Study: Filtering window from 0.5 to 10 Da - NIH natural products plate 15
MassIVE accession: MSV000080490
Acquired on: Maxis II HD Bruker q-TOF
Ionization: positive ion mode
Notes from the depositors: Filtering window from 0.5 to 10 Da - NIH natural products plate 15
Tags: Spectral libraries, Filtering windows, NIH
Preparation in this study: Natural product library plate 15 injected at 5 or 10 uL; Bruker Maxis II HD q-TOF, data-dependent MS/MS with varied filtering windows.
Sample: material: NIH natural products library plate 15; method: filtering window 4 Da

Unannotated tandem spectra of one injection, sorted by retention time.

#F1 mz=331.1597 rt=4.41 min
peakList <- data.frame(mz = c(137.0609, 149.0599, 151.0760, 152.0797, 163.0747, 189.0923, 195.0822, 227.1064, 244.0570, 253.0916, 253.1215, 255.1025, 256.1075, 281.1162, 285.1120, 287.1272, 288.1276, 313.1461),
  intensity = c(506, 289, 1000, 132, 312, 460, 95, 290, 115, 93, 240, 514, 106, 105, 396, 651, 128, 191))

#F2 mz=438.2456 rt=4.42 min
peakList <- data.frame(mz = c(116.0759, 147.0442, 148.0504, 159.0049, 165.0515, 168.0752, 181.0513, 203.1124, 204.1023, 205.1057, 218.1169, 274.1907, 275.1748, 292.2012, 293.2045, 331.1521, 345.1667, 421.2089),
  intensity = c(28, 455, 40, 31, 35, 39, 39, 31, 1000, 87, 57, 28, 113, 304, 114, 38, 27, 30))

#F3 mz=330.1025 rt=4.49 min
peakList <- data.frame(mz = c(99.0431, 109.0278, 111.0440, 129.0539, 149.0625, 151.0741, 153.0238, 208.0452, 215.0322, 217.0526, 250.9291, 254.9796, 291.0450, 301.0576, 311.0914, 317.0532, 318.0596, 319.0588),
  intensity = c(1000, 90, 268, 251, 297, 100, 90, 178, 100, 203, 95, 114, 92, 102, 106, 530, 124, 99))

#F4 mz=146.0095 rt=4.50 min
peakList <- data.frame(mz = c(79.0206, 95.0101, 97.9937, 104.0102, 107.0011, 114.9839, 116.0056, 122.0167, 122.9907, 123.9619, 123.9902, 124.9913, 125.0126, 130.0079, 132.9960, 133.9811, 144.1005, 146.0082),
  intensity = c(66, 77, 79, 169, 67, 160, 454, 316, 93, 59, 1000, 118, 118, 257, 65, 75, 82, 119))

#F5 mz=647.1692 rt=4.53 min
peakList <- data.frame(mz = c(85.0279, 86.0960, 87.0981, 169.0426, 183.1517, 185.0412, 324.2274, 325.2329, 326.2306, 331.0997, 332.1028, 338.0404, 339.0479, 410.2832, 645.2180),
  intensity = c(36, 51, 28, 53, 21, 58, 171, 199, 22, 1000, 144, 39, 116, 23, 21))

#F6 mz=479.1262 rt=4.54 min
peakList <- data.frame(mz = c(117.0343, 127.0416, 145.0318, 177.0559, 178.0564, 235.1487, 255.0374, 281.0530, 317.0635, 317.1208, 318.0717, 333.0934, 347.0658, 349.2111, 383.0554, 439.0921, 477.2467),
  intensity = c(21, 50, 25, 302, 34, 27, 26, 20, 1000, 57, 199, 27, 26, 20, 23, 38, 38))

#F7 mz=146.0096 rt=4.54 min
peakList <- data.frame(mz = c(84.9471, 84.9608, 99.0476, 100.9420, 104.0080, 105.9800, 107.0039, 114.9881, 116.0070, 117.0020, 120.0230, 122.0194, 123.9917, 124.9854, 125.0097, 125.9914, 130.0079, 144.1402),
  intensity = c(92, 198, 93, 91, 165, 161, 129, 110, 460, 198, 88, 340, 1000, 124, 471, 99, 322, 74))

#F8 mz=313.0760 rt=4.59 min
peakList <- data.frame(mz = c(159.0428, 160.0520, 161.0597, 181.0661, 205.0639, 223.0761, 224.0798, 233.0606, 234.0660, 251.0709, 252.0740, 269.0815, 270.0833, 277.0484, 295.0602, 296.0627, 303.0504, 311.1459),
  intensity = c(48, 176, 56, 44, 62, 325, 52, 140, 39, 1000, 152, 972, 209, 71, 623, 124, 53, 100))

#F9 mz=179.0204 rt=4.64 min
peakList <- data.frame(mz = c(101.0030, 102.0067, 102.9981, 105.0721, 119.0489, 121.0650, 162.9733, 163.0375, 177.0551),
  intensity = c(638, 30, 27, 32, 50, 32, 22, 49, 1000))

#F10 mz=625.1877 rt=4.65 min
peakList <- data.frame(mz = c(123.0084, 135.0443, 139.0394, 149.0240, 153.0553, 155.0343, 163.0392, 167.0343, 167.0694, 181.0504, 182.0536, 191.0345, 205.0504, 209.0458, 223.0611, 224.0644, 389.0875, 403.1018),
  intensity = c(78, 103, 127, 197, 186, 140, 173, 104, 76, 1000, 97, 258, 133, 93, 939, 109, 107, 203))

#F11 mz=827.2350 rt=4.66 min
peakList <- data.frame(mz = c(147.0452, 181.0471, 191.0294, 223.0596, 224.0650, 263.0452, 373.0966, 374.0992, 425.1044, 503.1161, 504.1214, 542.9490, 633.1463, 649.1733, 665.1673, 666.1639, 667.2018),
  intensity = c(100, 86, 34, 70, 28, 27, 109, 41, 50, 262, 39, 27, 37, 28, 1000, 241, 33))

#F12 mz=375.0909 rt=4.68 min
peakList <- data.frame(mz = c(147.0440, 199.0369, 200.0394, 217.0472),
  intensity = c(257, 1000, 109, 68))

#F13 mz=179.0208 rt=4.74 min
peakList <- data.frame(mz = c(101.0032, 102.0051, 102.9984, 119.0483, 147.0050, 162.9734, 163.0398, 177.0548, 177.0860),
  intensity = c(1000, 34, 58, 51, 23, 53, 123, 679, 22))

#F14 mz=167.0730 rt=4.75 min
peakList <- data.frame(mz = c(84.9605, 108.0606, 109.0648, 123.9896, 124.0528, 128.0159, 137.0024, 138.0146, 139.0755, 140.0802, 143.9928, 144.9877, 146.0025, 149.9644, 154.9960, 165.0613, 165.0910, 167.0702),
  intensity = c(116, 41, 35, 92, 157, 30, 29, 36, 1000, 105, 36, 114, 35, 38, 30, 28, 34, 555))

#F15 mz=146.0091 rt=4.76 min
peakList <- data.frame(mz = c(80.0336, 84.9582, 99.0403, 102.9708, 104.0073, 107.0002, 114.9857, 116.0065, 119.0150, 119.0503, 121.9691, 122.0169, 122.9966, 123.9909, 124.9899, 125.0102, 130.0087, 134.9212),
  intensity = c(75, 121, 167, 96, 125, 200, 238, 534, 127, 160, 152, 480, 114, 1000, 85, 230, 211, 193))

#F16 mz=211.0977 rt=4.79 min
peakList <- data.frame(mz = c(121.0652, 125.9841, 134.9817, 139.1072, 140.9942, 149.0579, 150.0992, 161.0669, 163.0370, 168.9193, 170.0205, 170.9148, 175.0993, 180.9608, 186.9651, 191.9943, 209.1869, 211.0958),
  intensity = c(178, 143, 152, 165, 115, 185, 104, 105, 178, 159, 104, 170, 105, 104, 102, 117, 102, 1000))

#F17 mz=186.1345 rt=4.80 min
peakList <- data.frame(mz = c(61.0112, 75.0315, 114.9561, 127.0753, 127.0935, 141.0913, 144.9884, 145.1045, 145.9278, 145.9877, 148.9963, 155.0706, 163.1154, 163.9392, 164.1198, 169.0904, 181.1248, 186.1305),
  intensity = c(135, 157, 125, 91, 419, 140, 120, 865, 224, 95, 101, 82, 1000, 140, 79, 154, 104, 188))

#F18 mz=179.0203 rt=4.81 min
peakList <- data.frame(mz = c(101.0034, 102.0067, 102.9997, 116.0041, 119.0497, 163.0407, 177.0559),
  intensity = c(1000, 40, 31, 22, 74, 105, 106))

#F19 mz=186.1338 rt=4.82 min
peakList <- data.frame(mz = c(75.0274, 77.0071, 89.0445, 93.0398, 99.0535, 105.9341, 127.0925, 128.9558, 144.9886, 145.1060, 145.9262, 146.1027, 163.1154, 163.9435, 164.1206, 166.9948, 181.1236, 186.1302),
  intensity = c(93, 72, 182, 99, 71, 88, 370, 71, 69, 925, 81, 150, 1000, 93, 147, 73, 78, 82))

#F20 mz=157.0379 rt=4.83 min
peakList <- data.frame(mz = c(79.0218, 80.0238, 81.0177, 106.9931, 116.0052, 125.0105, 128.9495, 146.0077),
  intensity = c(1000, 39, 57, 46, 174, 103, 23, 86))

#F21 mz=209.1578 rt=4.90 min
peakList <- data.frame(mz = c(72.9350, 121.1004, 125.9869, 130.0858, 132.1004, 133.1028, 135.0805, 136.0626, 137.0967, 138.9699, 149.0581, 159.0564, 161.1342, 168.0618, 177.0686, 186.0688, 191.1441, 198.0091),
  intensity = c(234, 357, 214, 238, 209, 377, 412, 218, 1000, 258, 270, 260, 221, 703, 615, 359, 292, 256))

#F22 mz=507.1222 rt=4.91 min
peakList <- data.frame(mz = c(81.0341, 85.0290, 97.0286, 109.0288, 127.0389, 145.0496, 187.0609, 303.0506, 304.0533, 305.0557),
  intensity = c(25, 21, 21, 66, 82, 21, 140, 1000, 185, 23))

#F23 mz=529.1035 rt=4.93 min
peakList <- data.frame(mz = c(97.0282, 101.0770, 119.0516, 134.0710, 136.9744, 163.0403, 177.0524, 177.0973, 227.0518, 228.0584, 235.0910, 235.0995, 262.0324, 324.0171, 325.0315, 326.0354, 339.1255, 527.2247),
  intensity = c(68, 68, 54, 69, 76, 102, 92, 64, 899, 77, 54, 75, 84, 236, 1000, 226, 54, 56))

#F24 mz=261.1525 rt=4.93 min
peakList <- data.frame(mz = c(107.0509, 121.0643, 155.0853, 157.1004, 159.0829, 174.1048, 177.0880, 178.9456, 183.1176, 197.1358, 199.1115, 201.0905, 203.1055, 225.1272, 242.1267, 243.1382, 245.1385, 259.1329),
  intensity = c(296, 339, 284, 347, 365, 271, 267, 321, 461, 407, 564, 352, 463, 366, 306, 1000, 331, 605))

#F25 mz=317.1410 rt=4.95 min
peakList <- data.frame(mz = c(89.0593, 102.9683, 111.0745, 133.0854, 147.0487, 149.0608, 150.0609, 162.9737, 163.9711, 177.0527, 180.9862, 197.0113, 198.9949, 237.1026, 239.0023, 240.9886, 257.0116, 258.9958),
  intensity = c(92, 61, 53, 49, 57, 126, 75, 1000, 54, 51, 905, 54, 256, 47, 53, 529, 81, 58))

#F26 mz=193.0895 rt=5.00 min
peakList <- data.frame(mz = c(80.9468, 113.0583, 114.0890, 123.0984, 135.0471, 150.9512, 151.0756, 152.0792, 152.9425, 161.0633, 163.0379, 165.0915, 173.1101, 174.1064, 191.0829, 191.1029, 193.0865),
  intensity = c(22, 41, 47, 25, 72, 71, 1000, 52, 20, 25, 26, 26, 41, 22, 20, 33, 100))

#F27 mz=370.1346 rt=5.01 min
peakList <- data.frame(mz = c(174.0549, 176.0712, 177.0551, 188.0709, 189.0752, 320.0916, 321.0962, 322.1055, 338.1025, 339.1053, 340.1092, 352.1181, 353.1220),
  intensity = c(41, 81, 108, 103, 22, 242, 97, 29, 1000, 217, 24, 717, 174))

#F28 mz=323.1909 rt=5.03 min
peakList <- data.frame(mz = c(119.0845, 123.0793, 133.1034, 135.0836, 147.0806, 148.0834, 159.0801, 161.0941, 173.0969, 173.1304, 175.1115, 183.1056, 241.1459, 246.9310, 251.1462, 269.1465, 287.1654, 305.1773),
  intensity = c(121, 69, 86, 200, 1000, 72, 206, 95, 209, 77, 62, 74, 72, 271, 77, 68, 73, 220))

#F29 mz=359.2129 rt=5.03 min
peakList <- data.frame(mz = c(135.0806, 147.0428, 151.0396, 161.0244, 163.0383, 179.0341, 181.0507, 183.1017, 187.0398, 201.1133, 241.1558, 259.1553, 269.1543, 287.1636, 295.0617, 323.0571, 323.1814, 341.0651),
  intensity = c(107, 263, 100, 95, 1000, 248, 371, 129, 527, 218, 94, 128, 165, 100, 93, 285, 116, 294))

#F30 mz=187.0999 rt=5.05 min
peakList <- data.frame(mz = c(81.0715, 85.0658, 95.0490, 109.0646, 110.0685, 127.0761, 127.0913, 137.0598, 138.0628, 141.0909, 145.1026, 146.1059, 155.0706, 156.0722, 163.1151, 169.0860, 170.0895, 187.0961),
  intensity = c(88, 36, 133, 601, 38, 65, 59, 553, 51, 68, 72, 26, 629, 38, 141, 1000, 89, 50))

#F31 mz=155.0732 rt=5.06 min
peakList <- data.frame(mz = c(79.0212, 81.0711, 95.0507, 109.0634, 109.1036, 110.0659, 113.0593, 113.9617, 116.0035, 125.0105, 131.0343, 131.9744, 137.0614, 140.0416, 155.0702),
  intensity = c(1000, 31, 84, 165, 26, 20, 24, 32, 64, 21, 40, 20, 153, 91, 285))

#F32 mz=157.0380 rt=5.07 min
peakList <- data.frame(mz = c(79.0221, 80.0260, 81.0170, 83.0502, 95.0492, 106.9964, 109.0656, 116.0050, 116.9776, 125.0092, 126.0071, 137.0028, 146.0091, 147.0068, 155.0706),
  intensity = c(1000, 27, 38, 91, 22, 92, 36, 189, 27, 117, 22, 28, 149, 23, 24))

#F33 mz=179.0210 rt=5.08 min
peakList <- data.frame(mz = c(91.0520, 101.0032, 103.0001, 117.0043, 117.9990, 119.0497, 162.9725, 163.0410, 177.0542),
  intensity = c(21, 1000, 33, 23, 21, 45, 34, 37, 27))

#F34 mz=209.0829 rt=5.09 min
peakList <- data.frame(mz = c(91.0564, 93.0336, 105.0327, 107.0886, 109.1048, 125.0891, 125.9866, 147.0816, 149.0596, 150.0673, 151.0745, 151.1121, 153.0944, 162.9736, 168.9878, 177.0512, 186.9300, 193.0834),
  intensity = c(228, 222, 330, 285, 273, 233, 359, 355, 1000, 290, 588, 275, 387, 294, 342, 550, 290, 277))

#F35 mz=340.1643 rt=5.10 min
peakList <- data.frame(mz = c(171.0681, 187.0633, 202.0883, 203.0915, 296.1292, 310.1080, 324.1239, 325.1295),
  intensity = c(71, 22, 1000, 152, 51, 28, 287, 128))

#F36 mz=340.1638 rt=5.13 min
peakList <- data.frame(mz = c(171.0685, 202.0874, 203.0911, 324.1236, 325.1299, 340.1590),
  intensity = c(7, 105, 17, 33, 13, 1000))

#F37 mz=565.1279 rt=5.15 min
peakList <- data.frame(mz = c(85.0284, 97.0282, 99.0402, 101.0294, 109.0298, 119.0331, 127.0383, 131.0473, 145.0467, 163.0375, 173.0451, 287.0489, 303.0515, 304.0565),
  intensity = c(25, 30, 30, 46, 112, 106, 82, 21, 69, 56, 134, 40, 1000, 137))

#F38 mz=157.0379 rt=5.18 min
peakList <- data.frame(mz = c(79.0213, 106.9923, 113.9622, 116.0044, 116.9766, 125.0092, 137.0033, 146.0066),
  intensity = c(1000, 39, 22, 102, 21, 36, 39, 112))

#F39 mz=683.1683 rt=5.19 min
peakList <- data.frame(mz = c(125.0243, 145.0413, 163.0390, 164.0390, 207.0696, 286.0967, 334.1615, 341.0518, 379.1639, 401.0793, 442.1183, 445.1539, 503.1170, 504.1335, 521.1254, 522.1288, 539.1256, 683.1585),
  intensity = c(11, 17, 112, 12, 16, 11, 10, 12, 12, 11, 11, 10, 29, 13, 80, 27, 11, 1000))

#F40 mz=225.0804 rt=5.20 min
peakList <- data.frame(mz = c(179.0710, 180.0747, 181.0867, 182.0893, 207.0662, 208.0694),
  intensity = c(551, 50, 134, 24, 1000, 130))

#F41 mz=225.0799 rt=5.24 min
peakList <- data.frame(mz = c(165.0542, 179.0702, 180.0760, 181.0850, 182.0897, 194.1181, 207.0658, 207.1021, 208.0681),
  intensity = c(41, 520, 47, 314, 73, 31, 1000, 26, 125))

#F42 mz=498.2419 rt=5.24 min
peakList <- data.frame(mz = c(163.0410, 181.0862, 182.0880, 223.0969, 224.1047, 241.1068, 241.1463, 242.1090, 419.1306),
  intensity = c(39, 262, 28, 273, 56, 1000, 36, 116, 47))

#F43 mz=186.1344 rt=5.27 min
peakList <- data.frame(mz = c(75.0245, 77.0042, 79.0213, 89.0406, 99.0634, 127.0941, 128.0952, 143.0881, 145.1037, 146.1037, 155.0679, 161.1003, 163.0378, 163.1152, 164.1197, 166.9943, 169.0861, 181.9516),
  intensity = c(66, 59, 99, 49, 105, 266, 44, 74, 552, 72, 72, 107, 215, 1000, 92, 69, 64, 42))

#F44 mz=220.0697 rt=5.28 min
peakList <- data.frame(mz = c(93.0698, 119.0516, 134.9557, 136.9543, 140.1176, 152.9499, 159.0045, 160.9972, 163.0398, 178.1241, 178.9466, 179.9539, 180.9839, 181.0851, 183.1065, 196.9553, 198.9419, 220.0672),
  intensity = c(118, 107, 332, 134, 97, 128, 392, 124, 137, 254, 716, 150, 136, 181, 109, 283, 134, 1000))

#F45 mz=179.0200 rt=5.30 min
peakList <- data.frame(mz = c(91.0554, 101.0032, 102.0041, 102.9996, 119.0493, 120.0520, 144.0281, 156.0358, 162.0357, 163.0392, 164.0443, 166.0481, 177.0569),
  intensity = c(30, 1000, 39, 58, 107, 20, 26, 21, 38, 370, 27, 23, 21))

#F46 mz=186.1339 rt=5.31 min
peakList <- data.frame(mz = c(61.0122, 81.0709, 97.9917, 99.0647, 127.0946, 143.0884, 145.1045, 145.9942, 160.0501, 161.1039, 163.0390, 163.0734, 163.1149, 163.9414, 164.1170, 165.1124, 174.0260, 181.1270),
  intensity = c(167, 78, 475, 91, 504, 115, 554, 107, 87, 95, 615, 162, 1000, 84, 206, 87, 78, 129))

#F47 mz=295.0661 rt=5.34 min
peakList <- data.frame(mz = c(101.0028, 101.0253, 133.0683, 151.0266, 163.0387, 181.0721, 181.0831, 191.0701, 205.0469, 217.0489, 219.0620, 219.0788, 219.0919, 231.1483, 233.0701, 235.0037, 235.0628, 293.1364),
  intensity = c(911, 48, 54, 66, 54, 57, 87, 125, 81, 1000, 87, 85, 74, 57, 63, 57, 56, 119))

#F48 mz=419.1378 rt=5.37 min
peakList <- data.frame(mz = c(125.0172, 153.1261, 163.0378, 191.0312, 193.0494, 217.0477, 218.0555, 219.0605, 220.0683, 223.0551, 263.0727, 298.9911, 303.0856, 341.0102, 345.0945, 355.0772, 359.0283, 387.1044),
  intensity = c(31, 49, 27, 69, 77, 30, 1000, 196, 28, 115, 23, 39, 64, 57, 21, 41, 41, 127))

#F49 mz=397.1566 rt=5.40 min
peakList <- data.frame(mz = c(113.0605, 127.0390, 141.0542, 155.0711, 165.0550, 166.0587, 169.0473, 183.0659, 197.0812, 198.0868, 231.0642, 245.0819, 247.0966, 289.1085, 291.0866, 333.0969, 334.0977, 347.1116),
  intensity = c(103, 101, 96, 48, 1000, 86, 54, 312, 506, 59, 75, 58, 70, 37, 90, 231, 37, 47))

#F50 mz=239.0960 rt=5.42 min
peakList <- data.frame(mz = c(162.0689, 162.9752, 181.0862, 190.0616, 191.0339, 193.0862, 206.0579, 221.0817, 222.0850),
  intensity = c(24, 23, 339, 87, 40, 60, 49, 1000, 139))

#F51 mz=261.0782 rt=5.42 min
peakList <- data.frame(mz = c(79.0237, 101.0010, 162.9709, 163.0419, 181.0842, 182.0892, 183.0898, 189.0489, 190.0564, 202.9680, 212.0461, 221.0804, 222.0915, 225.1343, 237.9612, 243.1090, 245.0435, 259.1472),
  intensity = c(334, 200, 188, 273, 521, 1000, 570, 285, 319, 213, 229, 733, 309, 249, 375, 298, 173, 184))

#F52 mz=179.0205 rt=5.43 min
peakList <- data.frame(mz = c(84.9596, 91.0555, 101.0034, 102.0034, 102.9975, 108.0593, 119.0493, 136.0514, 151.0761, 153.0893, 158.0429, 162.0402, 162.9734, 163.0387, 167.0482, 177.0530),
  intensity = c(25, 23, 1000, 27, 57, 21, 57, 75, 473, 33, 30, 29, 28, 107, 76, 30))

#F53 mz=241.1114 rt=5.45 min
peakList <- data.frame(mz = c(151.0738, 162.9743, 180.9840, 181.0864, 182.0899, 221.0818, 222.0842),
  intensity = c(22, 58, 36, 1000, 120, 114, 72))

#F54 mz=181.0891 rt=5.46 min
peakList <- data.frame(mz = c(97.9682, 101.0027, 102.0037, 102.9988, 113.9628, 136.0505, 141.9595, 151.0743, 152.0803, 153.0884, 158.0465, 159.0060, 159.9684, 162.9734, 163.0389, 167.0441, 179.1250, 181.0858),
  intensity = c(60, 423, 35, 42, 59, 33, 188, 238, 38, 28, 52, 34, 126, 93, 154, 67, 27, 1000))

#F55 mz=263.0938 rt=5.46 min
peakList <- data.frame(mz = c(79.0223, 157.0001, 180.9747, 187.1122, 189.0537, 190.0665, 193.0590, 204.9652, 219.1380, 223.0103, 224.0798, 229.1186, 241.0895, 242.1002, 243.1051, 245.0570, 247.1363, 261.1282),
  intensity = c(363, 353, 292, 977, 1000, 327, 317, 934, 670, 282, 295, 702, 307, 285, 312, 295, 526, 398))

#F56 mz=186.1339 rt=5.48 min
peakList <- data.frame(mz = c(61.0108, 75.0274, 79.0198, 89.0412, 99.0614, 121.0688, 127.0938, 128.0924, 143.0853, 145.1046, 145.9275, 146.1090, 161.0989, 163.1153, 164.1174, 169.0856, 181.1228, 186.1314),
  intensity = c(134, 102, 67, 75, 82, 44, 391, 60, 45, 688, 55, 133, 83, 1000, 151, 56, 141, 118))

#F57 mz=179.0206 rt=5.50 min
peakList <- data.frame(mz = c(91.0562, 101.0034, 102.0052, 103.0004, 119.0492, 120.0508, 134.9548, 148.0382, 163.0393, 163.0771, 177.0525),
  intensity = c(37, 1000, 38, 53, 62, 30, 29, 27, 134, 27, 35))

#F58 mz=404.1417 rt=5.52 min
peakList <- data.frame(mz = c(253.0861, 271.0952, 283.0993, 299.0918, 323.0923, 325.1075, 327.0860, 327.1444, 328.0888, 329.0928, 341.1034, 343.1193, 369.0967, 370.1003, 387.1069, 388.1114),
  intensity = c(53, 49, 31, 45, 27, 44, 1000, 25, 203, 34, 61, 33, 309, 81, 348, 71))

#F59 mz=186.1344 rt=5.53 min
peakList <- data.frame(mz = c(61.0115, 75.0267, 93.0380, 95.0194, 99.0624, 114.9550, 116.9692, 127.0949, 128.0965, 143.0897, 145.1046, 146.1054, 161.0997, 163.1152, 163.9435, 164.1199, 165.1141, 181.1253),
  intensity = c(71, 97, 36, 36, 42, 50, 35, 491, 101, 64, 604, 67, 38, 1000, 42, 123, 44, 141))

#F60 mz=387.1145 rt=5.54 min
peakList <- data.frame(mz = c(227.0703, 253.0861, 254.0885, 255.1023, 271.0970, 283.0960, 297.1122, 299.0911, 323.0909, 325.1057, 327.0867, 328.0898, 329.0914, 341.1019, 343.1181, 369.0967, 370.1002),
  intensity = c(28, 110, 21, 37, 101, 58, 21, 77, 46, 36, 1000, 215, 27, 48, 29, 157, 30))

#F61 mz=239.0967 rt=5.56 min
peakList <- data.frame(mz = c(162.9737, 180.9836, 181.0862, 195.1018, 197.0808, 198.9977, 206.0593, 207.0633, 221.0806, 222.0855, 223.0944),
  intensity = c(260, 135, 77, 40, 36, 43, 192, 33, 1000, 124, 34))

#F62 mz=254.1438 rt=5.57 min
peakList <- data.frame(mz = c(108.0807, 136.0761, 137.0799, 148.0760, 176.0710, 176.1079, 177.1114, 194.1183, 195.1228, 204.1024, 205.1062, 208.1338, 222.1136, 223.1176, 224.1194),
  intensity = c(40, 128, 22, 28, 26, 282, 51, 442, 105, 233, 39, 54, 1000, 241, 25))

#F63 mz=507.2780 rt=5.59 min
peakList <- data.frame(mz = c(136.0756, 176.1071, 194.1174, 195.1226, 204.1026, 222.1131, 223.1168, 226.1420, 254.1386, 255.1416),
  intensity = c(46, 118, 274, 40, 115, 1000, 167, 39, 382, 80))

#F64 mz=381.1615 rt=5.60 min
peakList <- data.frame(mz = c(107.0491, 125.0597, 135.0444, 139.0751, 153.0555, 154.0580, 165.0553, 166.0584, 167.0701, 197.0814, 205.0866, 245.1174, 271.0967, 273.1129, 305.1385, 317.1020, 349.1284, 350.1320),
  intensity = c(193, 47, 167, 93, 1000, 95, 961, 104, 101, 55, 116, 92, 53, 225, 71, 153, 195, 44))

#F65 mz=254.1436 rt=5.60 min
peakList <- data.frame(mz = c(87.0440, 108.0804, 136.0761, 176.0714, 176.1073, 177.1105, 194.1181, 195.1217, 204.1027, 205.1056, 208.1323, 222.1132, 223.1167),
  intensity = c(23, 30, 112, 26, 263, 40, 457, 84, 225, 25, 69, 1000, 167))

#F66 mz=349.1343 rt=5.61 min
peakList <- data.frame(mz = c(79.0548, 107.0490, 125.0595, 135.0448, 139.0753, 153.0549, 154.0587, 165.0549, 166.0583, 167.0711, 185.0800, 205.0867, 217.0869, 245.1169, 271.0947, 273.1125, 274.1155, 317.1024),
  intensity = c(28, 272, 70, 185, 132, 688, 67, 1000, 81, 88, 36, 87, 28, 89, 63, 146, 29, 37))

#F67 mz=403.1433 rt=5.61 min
peakList <- data.frame(mz = c(177.0522, 193.0479, 208.0712, 217.0479, 218.0554, 219.0601, 371.1091),
  intensity = c(24, 21, 27, 88, 1000, 173, 64))

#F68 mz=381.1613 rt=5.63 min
peakList <- data.frame(mz = c(107.0494, 125.0597, 135.0443, 139.0754, 153.0551, 154.0578, 165.0552, 166.0583, 167.0701, 197.0803, 205.0865, 245.1176, 271.0969, 273.1123, 305.1378, 317.1015, 349.1281, 350.1308),
  intensity = c(180, 51, 161, 90, 998, 91, 1000, 118, 105, 60, 114, 83, 57, 243, 86, 164, 234, 51))

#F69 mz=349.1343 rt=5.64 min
peakList <- data.frame(mz = c(79.0542, 107.0492, 125.0611, 135.0441, 139.0741, 153.0548, 154.0581, 165.0547, 166.0584, 167.0692, 185.0800, 205.0887, 217.0868, 245.1167, 271.0955, 273.1131, 299.0940, 317.0978),
  intensity = c(29, 233, 48, 228, 102, 756, 63, 1000, 85, 71, 32, 89, 33, 100, 61, 109, 33, 68))

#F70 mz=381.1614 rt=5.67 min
peakList <- data.frame(mz = c(107.0492, 125.0605, 135.0445, 139.0759, 153.0548, 154.0575, 165.0551, 166.0564, 167.0696, 197.0821, 205.0854, 245.1162, 271.0972, 273.1136, 299.0890, 305.1400, 317.1025, 349.1256),
  intensity = c(177, 48, 158, 71, 828, 87, 1000, 70, 87, 59, 102, 74, 53, 167, 32, 55, 110, 157))

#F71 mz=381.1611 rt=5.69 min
peakList <- data.frame(mz = c(107.0492, 125.0595, 135.0442, 139.0756, 153.0546, 154.0591, 165.0556, 166.0580, 167.0692, 197.0796, 205.0874, 245.1180, 271.0959, 273.1118, 305.1343, 317.0996, 349.1260, 350.1320),
  intensity = c(162, 47, 152, 89, 901, 60, 1000, 98, 82, 68, 121, 95, 51, 188, 53, 119, 200, 59))

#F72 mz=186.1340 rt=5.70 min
peakList <- data.frame(mz = c(61.0123, 75.0279, 79.0216, 89.0420, 99.0614, 107.0522, 121.0665, 127.0932, 128.0949, 143.0938, 145.1042, 146.1055, 163.1152, 163.9425, 164.1173, 165.1186, 181.1279, 186.1321),
  intensity = c(55, 50, 68, 59, 51, 84, 42, 391, 61, 44, 699, 128, 1000, 40, 148, 80, 117, 126))

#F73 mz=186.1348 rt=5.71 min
peakList <- data.frame(mz = c(61.0095, 75.0265, 79.0205, 89.0436, 99.0622, 103.0553, 107.0526, 127.0937, 128.0987, 145.1039, 145.9292, 145.9886, 146.1054, 163.1151, 164.1155, 165.1108, 181.1254, 186.1311),
  intensity = c(79, 152, 82, 62, 89, 72, 50, 431, 52, 729, 59, 44, 144, 1000, 101, 58, 53, 206))

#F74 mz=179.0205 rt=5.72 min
peakList <- data.frame(mz = c(91.0535, 101.0028, 102.0074, 102.9991, 116.0047, 119.0490, 147.0442, 163.0396, 177.0549, 177.1119),
  intensity = c(23, 1000, 72, 49, 26, 106, 44, 76, 180, 35))
